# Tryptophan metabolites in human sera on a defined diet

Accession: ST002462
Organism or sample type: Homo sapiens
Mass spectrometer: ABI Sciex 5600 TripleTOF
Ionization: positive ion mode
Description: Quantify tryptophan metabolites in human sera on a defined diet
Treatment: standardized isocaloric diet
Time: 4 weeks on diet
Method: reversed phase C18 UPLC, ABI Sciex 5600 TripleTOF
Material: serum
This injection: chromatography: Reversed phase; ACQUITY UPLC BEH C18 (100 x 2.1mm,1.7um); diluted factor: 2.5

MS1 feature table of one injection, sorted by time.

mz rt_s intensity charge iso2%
447.318 759 1.1e3 - -
339.219 761 5.0e3 - -
299.221 761 2.3e3 - -
398.376 761 1.2e3 - -
257.204 761 1.1e3 - -
251.156 764 5.0e3 - -
487.351 764 8.9e2 - -
378.287 766 1.3e4 1 -
439.285 766 1.1e4 1 -
483.317 766 8.5e3 1 -
443.319 766 8.3e3 1 -
229.168 766 4.0e3 - -
311.220 766 3.6e3 - -
411.286 766 2.7e3 - -
371.288 766 1.8e3 - -
265.170 766 1.7e3 - -
290.242 766 1.4e3 - -
461.333 766 1.3e3 - -
262.281 766 1.1e3 - -
418.303 766 1.1e3 - -
241.206 768 1.3e3 - -
383.287 771 5.2e4 - -
424.394 771 1.2e4 - -
268.258 771 1.8e3 - -
463.290 773 3.2e4 1 9
336.291 773 4.2e3 - -
339.255 773 3.6e3 - -
461.365 773 2.4e3 1 -
417.334 773 2.3e3 - -
423.335 775 5.8e3 1 -
356.395 775 4.1e3 - -
271.273 775 1.1e3 - -
342.821 775 9.8e2 - -
373.304 777 1.2e3 - -
366.269 777 1.2e3 - -
296.293 780 1.9e3 - -
337.295 780 1.4e3 - -
433.309 780 1.1e3 - -
387.240 782 6.6e4 - -
497.334 782 2.2e4 1 5
339.255 782 9.9e3 1 -
256.256 782 7.1e3 1 -
299.257 782 6.2e3 - -
431.317 782 5.9e3 - -
278.241 782 5.5e3 - -
317.270 782 3.5e3 - -
475.349 782 3.3e3 1 -
338.306 782 3.3e3 - -
298.308 782 2.9e3 - -
316.322 782 2.3e3 - -
195.158 782 1.1e3 - -
267.187 782 9.0e2 - -
295.224 782 8.1e2 - -
415.262 784 4.3e4 1 -
437.247 784 3.7e4 - -
457.336 784 1.5e4 1 7
290.243 784 8.5e2 - -
426.411 789 2.1e4 - -
195.122 789 3.1e3 1 -
425.306 789 2.9e3 1 9
167.087 789 2.5e3 - -
249.211 789 1.2e3 - -
447.332 789 9.1e2 - -
254.277 789 8.5e2 1 -
423.288 789 8.1e2 - -
468.367 791 1.0e4 - -
353.236 791 1.6e3 - -
421.273 791 1.0e3 - -
437.250 794 4.4e3 - -
437.353 794 2.7e3 1 -
243.187 794 9.0e2 - -
380.302 796 1.4e4 - -
402.288 796 2.4e3 - -
397.305 796 1.8e3 1 -
257.204 798 1.4e4 - -
471.355 798 5.5e3 1 -
489.368 798 3.9e3 - -
345.247 798 2.6e3 - -
337.145 798 2.2e3 - -
428.327 798 1.9e3 - -
405.254 798 9.4e2 - -
468.366 800 2.0e4 1 -
278.280 800 6.6e3 - -
318.278 800 5.9e3 1 -
279.189 800 5.2e3 1 -
258.208 800 5.1e3 - -
171.119 800 3.0e3 - -
261.251 800 2.3e3 - -
239.190 800 2.0e3 - -
122.107 800 1.5e3 1 -
423.251 800 1.3e3 - -
243.238 800 1.1e3 - -
357.345 800 1.0e3 - -
125.107 800 9.6e2 - -
401.267 800 8.4e2 - -
221.177 800 8.1e2 - -
262.254 800 8.1e2 - -
475.383 803 2.5e3 - -
312.196 803 1.7e3 - -
498.374 803 1.6e3 2 -
